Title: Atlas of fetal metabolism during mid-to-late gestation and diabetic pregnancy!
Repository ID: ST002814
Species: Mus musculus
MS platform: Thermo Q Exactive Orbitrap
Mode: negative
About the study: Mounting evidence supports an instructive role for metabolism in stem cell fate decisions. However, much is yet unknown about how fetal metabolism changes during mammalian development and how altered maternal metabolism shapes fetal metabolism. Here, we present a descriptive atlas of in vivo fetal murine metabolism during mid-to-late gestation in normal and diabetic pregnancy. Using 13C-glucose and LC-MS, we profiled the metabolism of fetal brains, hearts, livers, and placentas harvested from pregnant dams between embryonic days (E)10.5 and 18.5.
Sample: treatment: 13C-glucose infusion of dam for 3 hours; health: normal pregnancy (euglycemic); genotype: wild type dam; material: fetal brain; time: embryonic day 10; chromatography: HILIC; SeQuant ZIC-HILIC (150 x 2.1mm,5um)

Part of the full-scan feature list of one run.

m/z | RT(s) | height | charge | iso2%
163.8389 | 421 | 6.7e4 | - | -
211.9726 | 421 | 6.5e4 | - | -
178.0055 | 421 | 5.5e4 | - | -
247.0494 | 421 | 5.4e4 | - | -
213.9697 | 421 | 5.2e4 | - | -
318.0115 | 421 | 5.0e4 | - | -
300.0014 | 421 | 4.8e4 | - | -
96.9633 | 421 | 4.7e4 | - | -
112.9979 | 421 | 4.1e4 | - | -
222.0236 | 421 | 4.0e4 | - | -
171.0763 | 421 | 3.8e4 | - | -
200.8051 | 421 | 3.7e4 | - | -
157.0859 | 421 | 3.3e4 | - | -
156.9830 | 421 | 3.0e4 | - | -
157.0605 | 421 | 2.6e4 | - | -
131.0448 | 424 | 2.8e5 | - | -
229.0821 | 424 | 2.4e5 | - | -
117.0180 | 424 | 2.3e5 | - | -
166.0264 | 424 | 2.3e5 | - | -
244.0224 | 424 | 2.2e5 | - | -
352.0270 | 424 | 2.0e5 | - | -
96.9718 | 424 | 1.9e5 | - | -
273.1007 | 424 | 1.9e5 | - | -
176.0085 | 424 | 1.7e5 | - | -
229.0476 | 424 | 1.6e5 | - | -
201.0701 | 424 | 1.5e5 | - | -
360.0864 | 424 | 1.5e5 | - | -
377.0011 | 424 | 1.5e5 | - | -
177.0393 | 424 | 1.3e5 | - | -
146.0445 | 424 | 1.3e5 | - | -
222.0456 | 424 | 1.2e5 | - | -
142.0496 | 424 | 1.1e5 | - | -
188.0918 | 424 | 1.1e5 | - | -
118.0531 | 424 | 1.1e5 | - | -
98.9678 | 424 | 1.0e5 | - | -
118.0849 | 424 | 1.0e5 | - | -
190.0348 | 424 | 9.6e4 | - | -
347.0742 | 424 | 9.2e4 | - | -
168.0234 | 424 | 9.2e4 | - | -
362.1019 | 424 | 9.1e4 | - | -
503.1586 | 424 | 8.7e4 | - | -
239.0766 | 424 | 8.1e4 | - | -
256.0492 | 424 | 7.9e4 | - | -
96.9729 | 424 | 7.8e4 | - | -
344.0917 | 424 | 7.7e4 | - | -
216.0498 | 424 | 7.6e4 | - | -
192.0504 | 424 | 6.7e4 | - | -
98.9694 | 424 | 6.5e4 | - | -
246.0194 | 424 | 5.8e4 | - | -
88.0026 | 424 | 5.4e4 | - | -
331.0709 | 424 | 5.4e4 | - | -
112.9842 | 424 | 5.3e4 | - | -
417.1786 | 424 | 5.1e4 | - | -
281.0733 | 424 | 5.0e4 | - | -
242.1028 | 424 | 4.6e4 | - | -
319.0044 | 424 | 4.6e4 | - | -
187.0965 | 424 | 4.5e4 | - | -
105.0178 | 424 | 4.5e4 | - | -
139.0136 | 424 | 4.2e4 | - | -
278.0631 | 424 | 3.9e4 | - | -
343.0501 | 424 | 3.8e4 | - | -
174.0760 | 424 | 3.4e4 | - | -
185.0557 | 424 | 2.5e4 | - | -
166.0376 | 427 | 2.8e5 | - | -
220.0391 | 427 | 2.7e5 | 1 | -
549.1736 | 427 | 2.5e5 | - | -
160.8407 | 427 | 2.4e5 | - | -
195.0789 | 427 | 2.4e5 | - | -
159.0649 | 427 | 2.4e5 | - | -
162.8378 | 427 | 2.3e5 | - | -
195.0407 | 427 | 2.1e5 | - | -
195.0425 | 427 | 2.0e5 | - | -
134.8933 | 427 | 2.0e5 | - | -
195.1241 | 427 | 1.8e5 | - | -
189.0758 | 427 | 1.6e5 | - | -
330.0758 | 427 | 1.3e5 | - | -
161.0078 | 427 | 1.2e5 | - | -
170.8320 | 427 | 1.1e5 | - | -
260.9796 | 427 | 1.1e5 | - | -
258.9818 | 427 | 1.0e5 | - | -
168.0347 | 427 | 1.0e5 | - | -
265.0018 | 427 | 9.1e4 | - | -
206.0297 | 427 | 8.1e4 | - | -
71.0124 | 427 | 7.4e4 | - | -
267.0000 | 427 | 6.1e4 | - | -
195.0142 | 427 | 5.2e4 | - | -
233.0296 | 427 | 4.5e4 | - | -
179.0338 | 427 | 4.0e4 | - | -
186.1126 | 427 | 3.9e4 | - | -
158.0810 | 427 | 3.5e4 | - | -
72.9917 | 427 | 3.0e4 | - | -
130.0132 | 427 | 2.6e4 | - | -
181.9648 | 430 | 2.4e5 | - | -
205.0705 | 430 | 1.4e5 | - | -
190.0310 | 430 | 1.3e5 | - | -
187.0601 | 430 | 1.1e5 | - | -
144.0050 | 430 | 1.1e5 | - | -
189.0030 | 430 | 1.1e5 | - | -
183.9618 | 430 | 9.2e4 | - | -
203.0916 | 430 | 8.9e4 | - | -
327.0859 | 430 | 8.2e4 | - | -
395.0115 | 430 | 8.2e4 | - | -
136.8903 | 430 | 8.1e4 | - | -
168.8350 | 430 | 7.9e4 | - | -
399.0940 | 430 | 7.7e4 | - | -
184.0603 | 430 | 7.7e4 | - | -
143.0336 | 430 | 7.3e4 | - | -
164.8349 | 430 | 6.9e4 | - | -
134.8636 | 430 | 5.4e4 | - | -
78.9574 | 430 | 4.7e4 | - | -
152.9945 | 430 | 4.5e4 | - | -
102.0368 | 430 | 3.1e4 | - | -
389.1195 | 430 | 3.1e4 | - | -
136.8617 | 430 | 3.1e4 | - | -
208.0449 | 430 | 3.0e4 | - | -
362.0479 | 430 | 3.0e4 | - | -
205.0343 | 434 | 2.6e5 | 1 | 28
155.0085 | 434 | 2.4e5 | - | -
506.1234 | 434 | 1.8e5 | - | -
335.0944 | 434 | 1.6e5 | - | -
103.9975 | 434 | 1.5e5 | - | -
231.0979 | 434 | 1.4e5 | - | -
99.0073 | 434 | 1.0e5 | - | -
132.8665 | 434 | 9.7e4 | - | -
226.0477 | 434 | 7.9e4 | - | -
182.0198 | 434 | 7.5e4 | - | -
201.8011 | 434 | 7.5e4 | - | -
138.0294 | 434 | 6.9e4 | - | -
175.0600 | 434 | 6.8e4 | - | -
299.1006 | 434 | 6.4e4 | - | -
190.0383 | 434 | 6.4e4 | - | -
172.8290 | 434 | 5.8e4 | - | -
404.1123 | 434 | 4.6e4 | - | -
224.0555 | 434 | 3.4e4 | - | -
302.1000 | 434 | 3.2e4 | - | -
155.0579 | 434 | 3.1e4 | - | -
174.8275 | 434 | 2.5e4 | - | -
124.9995 | 434 | 2.3e4 | - | -
387.1643 | 437 | 8.8e4 | - | -
232.0817 | 437 | 8.6e4 | - | -
364.0911 | 437 | 8.4e4 | - | -
255.0761 | 437 | 4.8e4 | - | -
168.0419 | 437 | 4.6e4 | - | -
88.0298 | 437 | 4.5e4 | - | -
180.9899 | 437 | 2.4e4 | - | -
237.0606 | 437 | 2.0e4 | - | -
304.0700 | 440 | 2.4e5 | - | -
279.0763 | 440 | 2.4e5 | - | -
505.1049 | 440 | 2.2e5 | 1 | 10
630.1196 | 440 | 1.6e5 | - | -
310.0903 | 440 | 1.6e5 | - | -
755.1340 | 440 | 1.3e5 | - | -
880.1488 | 440 | 1.0e5 | - | -
305.0735 | 440 | 8.5e4 | - | -
329.1234 | 440 | 4.7e4 | - | -
124.0000 | 443 | 2.7e5 | - | -
142.9972 | 443 | 1.2e5 | - | -
210.9819 | 443 | 1.1e5 | - | -
250.0197 | 443 | 8.5e4 | - | -
182.9545 | 443 | 7.8e4 | - | -
334.0706 | 443 | 5.7e4 | - | -
228.0802 | 443 | 5.0e4 | - | -
126.0388 | 443 | 4.9e4 | - | -
113.0229 | 443 | 4.8e4 | - | -
88.0480 | 443 | 4.7e4 | - | -
185.0264 | 443 | 3.3e4 | - | -
128.0062 | 443 | 3.0e4 | - | -
134.9598 | 443 | 2.2e4 | - | -
213.0772 | 443 | 2.0e4 | - | -
123.9883 | 446 | 2.4e5 | 1 | 21
163.9986 | 446 | 2.2e5 | - | -
123.9945 | 446 | 2.2e5 | - | -
374.0357 | 446 | 1.2e5 | - | -
999.1084 | 446 | 1.1e5 | - | -
167.9960 | 446 | 7.3e4 | - | -
106.9793 | 446 | 5.0e4 | - | -
190.0134 | 446 | 4.6e4 | - | -
81.9514 | 446 | 4.2e4 | - | -
197.9744 | 446 | 3.9e4 | - | -
149.9854 | 446 | 3.3e4 | - | -
93.9713 | 446 | 3.3e4 | - | -
94.9893 | 446 | 2.9e4 | - | -
272.0070 | 446 | 2.8e4 | - | -
314.0180 | 446 | 2.0e4 | - | -
137.0263 | 446 | 2.0e4 | - | -
123.9867 | 449 | 2.8e5 | - | -
874.0939 | 449 | 2.2e5 | 1 | 39
471.0690 | 449 | 1.8e5 | 1 | -
191.0551 | 449 | 1.2e5 | - | -
182.8973 | 449 | 1.1e5 | - | -
173.0443 | 449 | 9.6e4 | - | -
145.0406 | 449 | 8.7e4 | - | -
248.9181 | 449 | 7.4e4 | - | -
175.0305 | 449 | 6.9e4 | - | -
196.0601 | 449 | 6.4e4 | - | -
202.0712 | 449 | 6.2e4 | - | -
207.9888 | 449 | 5.1e4 | - | -
350.0684 | 449 | 4.9e4 | - | -
309.1086 | 449 | 3.6e4 | - | -
812.5852 | 449 | 3.2e4 | - | -
